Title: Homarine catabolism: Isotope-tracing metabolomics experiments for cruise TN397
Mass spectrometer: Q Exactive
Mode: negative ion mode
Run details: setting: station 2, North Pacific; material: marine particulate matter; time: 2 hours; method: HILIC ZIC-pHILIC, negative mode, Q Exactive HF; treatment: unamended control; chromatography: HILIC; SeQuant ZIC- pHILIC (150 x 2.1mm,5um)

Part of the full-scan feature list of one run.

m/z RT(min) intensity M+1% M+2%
117.020 23.87 4.2e4 - -
61.003 23.88 7.2e4 - -
142.040 23.88 4.5e4 - -
132.056 23.90 4.7e5 - -
122.043 23.90 4.0e4 - -
214.080 23.91 6.8e4 - -
121.028 23.95 2.8e5 - -
96.027 23.95 4.2e4 - -
61.017 23.96 2.6e5 - -
186.078 23.96 4.9e4 - -
80.024 23.96 4.1e4 - -
61.005 23.98 6.6e4 - -
128.045 23.99 5.3e4 - -
156.942 23.99 4.7e4 - -
61.027 24.01 9.3e4 - -
119.035 24.02 4.1e4 - -
92.959 24.02 4.0e4 - -
135.067 24.04 5.9e4 - -
84.008 24.05 2.2e5 - -
61.036 24.05 9.8e4 - -
61.008 24.07 1.3e5 - -
68.024 24.10 5.0e4 - -
173.082 24.12 4.7e4 - -
96.959 24.13 2.6e5 - -
226.899 24.13 4.0e4 - -
105.045 24.15 4.4e5 - -
115.039 24.15 2.0e5 - -
135.038 24.15 4.6e4 - -
61.998 24.16 1.0e5 - -
181.073 24.16 4.5e4 - -
61.036 24.18 7.9e4 - -
172.007 24.18 4.2e4 - -
218.068 24.18 4.0e4 - -
169.061 24.21 4.7e4 - -
102.018 24.22 1.5e5 - -
61.115 24.24 1.7e5 - -
61.009 24.24 1.2e5 - -
146.071 24.24 6.2e4 - -
216.089 24.24 4.5e4 - -
115.029 24.24 4.1e4 - -
94.992 24.25 3.0e5 - -
97.003 24.25 1.6e5 - -
93.020 24.25 6.3e4 - -
135.944 24.25 5.5e4 - -
172.062 24.25 5.1e4 - -
109.014 24.25 5.0e4 - -
116.079 24.25 4.5e4 - -
109.023 24.25 4.2e4 - -
135.982 24.25 4.2e4 - -
94.004 24.27 2.1e5 - -
117.020 24.27 8.8e4 - -
92.013 24.27 5.3e4 - -
207.052 24.27 4.9e4 - -
147.055 24.27 4.7e4 - -
232.084 24.27 4.4e4 - -
119.024 24.29 4.2e5 - -
111.055 24.29 4.2e5 - -
123.019 24.29 3.1e5 - -
141.030 24.29 1.7e5 - -
164.939 24.29 6.0e4 - -
118.004 24.29 5.4e4 - -
199.062 24.29 4.7e4 - -
156.942 24.29 4.4e4 - -
87.008 24.30 3.8e5 - -
123.055 24.30 3.1e5 - -
85.028 24.30 1.2e5 - -
112.050 24.30 7.8e4 - -
120.971 24.30 6.8e4 - -
221.068 24.30 5.5e4 - -
209.068 24.30 5.5e4 - -
112.027 24.30 4.6e4 - -
153.041 24.30 4.0e4 - -
92.974 24.30 4.0e4 - -
81.045 24.32 4.9e5 - -
112.039 24.32 2.0e5 - -
133.051 24.32 2.0e5 - -
117.045 24.32 5.4e4 - -
132.029 24.32 5.2e4 - -
80.013 24.32 5.0e4 - -
168.077 24.33 4.8e4 - -
111.008 24.33 4.4e4 - -
115.014 24.35 1.5e5 - -
139.014 24.35 9.9e4 - -
106.016 24.35 4.8e4 - -
128.009 24.35 4.2e4 - -
114.038 24.35 4.0e4 - -
152.983 24.35 4.0e4 - -
124.051 24.38 4.0e5 - -
96.959 24.38 3.3e5 - -
122.043 24.41 5.3e4 - -
91.031 24.42 5.0e4 - -
198.023 24.42 4.5e4 - -
217.073 24.45 5.9e4 - -
92.959 24.45 4.4e4 - -
61.009 24.47 1.4e5 - -
96.044 24.49 5.4e4 - -
176.057 24.49 5.2e4 - -
172.051 24.50 5.2e4 - -
172.007 24.50 4.6e4 - -
61.043 24.50 4.3e4 - -
61.004 24.52 5.9e4 - -
100.998 24.55 5.0e4 - -
99.988 24.55 5.0e4 - -
87.008 24.56 3.9e5 - -
110.024 24.56 2.3e5 - -
223.083 24.56 4.3e4 - -
208.949 24.56 4.3e4 - -
61.115 24.58 1.6e5 - -
228.070 24.58 5.9e4 - -
124.003 24.58 4.5e4 - -
142.040 24.58 4.0e4 - -
119.035 24.59 6.1e4 - -
117.020 24.59 4.1e4 - -
122.043 24.59 4.0e4 - -
160.062 24.61 5.0e4 - -
61.002 24.62 1.4e5 - -
127.039 24.62 4.1e4 - -
137.035 24.64 4.9e5 - -
139.050 24.64 2.8e5 - -
67.029 24.64 2.1e5 - -
131.990 24.64 7.6e4 - -
106.016 24.64 6.0e4 - -
135.067 24.64 5.0e4 - -
221.068 24.64 5.0e4 - -
200.057 24.64 4.5e4 - -
81.045 24.66 4.4e5 - -
93.008 24.66 4.3e5 - -
114.019 24.66 4.2e5 - -
94.029 24.66 2.9e5 - -
101.034 24.66 2.4e5 - -
120.019 24.66 2.0e5 - -
110.043 24.66 1.9e5 - -
85.040 24.66 1.5e5 - -
153.066 24.66 5.9e4 - -
117.030 24.66 5.3e4 - -
84.021 24.66 4.8e4 - -
110.037 24.66 4.8e4 - -
169.061 24.66 4.6e4 - -
232.084 24.66 4.6e4 - -
184.072 24.66 4.0e4 - -
112.998 24.67 2.0e5 - -
102.018 24.67 1.8e5 - -
80.013 24.67 6.1e4 - -
94.992 24.69 3.2e5 - -
168.077 24.73 6.8e4 - -
181.073 24.73 5.3e4 - -
115.003 24.73 5.0e4 - -
189.041 24.73 4.9e4 - -
61.017 24.75 4.1e5 - -
112.014 24.75 9.4e4 - -
83.032 24.75 4.8e4 - -
92.974 24.75 4.7e4 - -
124.027 24.75 4.2e4 - -
123.008 24.76 5.0e4 - -
61.222 24.76 4.3e4 - -
217.073 24.78 4.6e4 - -
81.045 24.79 4.6e5 - -
109.003 24.79 9.0e4 - -
138.038 24.79 5.5e4 - -
75.019 24.79 4.9e4 - -
141.030 24.81 2.1e5 - -
208.949 24.82 4.8e4 - -
68.024 24.84 6.5e4 - -
117.055 24.84 5.9e4 - -
207.953 24.84 5.4e4 - -
164.939 24.84 4.6e4 - -
103.003 24.86 6.1e4 - -
117.020 24.86 5.8e4 - -
109.023 24.86 4.0e4 - -
61.036 24.87 7.4e4 - -
196.072 24.87 5.7e4 - -
61.001 24.90 3.9e5 - -
129.030 24.90 2.3e5 - -
165.077 24.90 5.5e4 - -
122.043 24.90 4.7e4 - -
186.078 24.90 4.4e4 - -
84.008 24.92 3.3e5 - -
89.013 24.92 1.3e5 - -
138.019 24.92 9.7e4 - -
81.045 24.93 4.5e5 - -
209.068 24.93 6.4e4 - -
126.019 24.95 1.2e5 - -
